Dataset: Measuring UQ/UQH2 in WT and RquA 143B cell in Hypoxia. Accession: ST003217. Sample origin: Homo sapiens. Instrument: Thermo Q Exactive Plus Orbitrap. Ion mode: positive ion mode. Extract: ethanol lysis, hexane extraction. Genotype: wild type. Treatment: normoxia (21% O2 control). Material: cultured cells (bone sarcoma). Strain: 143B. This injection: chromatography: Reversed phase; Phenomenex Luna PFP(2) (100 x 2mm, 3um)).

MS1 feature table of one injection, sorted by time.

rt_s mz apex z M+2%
305 853.674 6.2e4 - -
305 870.721 6.2e4 - -
305 849.659 5.0e4 - -
305 864.514 4.9e4 - -
305 911.727 4.6e4 - -
305 881.683 4.5e4 - -
305 861.677 2.4e5 - -
305 727.568 6.1e4 - -
305 668.650 5.7e4 - -
305 682.573 4.2e4 1 -
305 647.631 1.1e5 - -
305 625.033 4.9e4 2 -
305 770.529 2.6e5 - -
305 616.601 2.5e5 - -
305 740.572 1.5e5 - -
305 795.701 1.1e5 - -
305 901.656 6.8e4 - -
305 839.676 6.2e4 - -
305 607.622 5.4e4 - -
306 841.707 8.4e4 - -
306 793.561 7.7e4 - -
306 901.646 5.3e4 - -
306 721.551 4.6e4 - -
306 849.675 4.4e4 - -
306 738.521 1.1e5 - -
306 627.634 6.3e4 - -
306 773.608 4.9e4 - -
306 691.534 4.9e4 - -
306 832.585 1.7e5 - -
306 767.551 1.6e5 - -
306 612.026 8.4e4 - -
306 745.561 6.8e4 - -
306 793.553 6.4e4 - -
306 717.555 6.3e4 - -
306 714.505 4.9e4 - -
306 606.618 1.4e5 - -
306 621.523 1.3e5 1 30
306 815.691 6.7e4 - -
307 612.527 5.8e4 2 -
307 816.677 4.2e4 - -
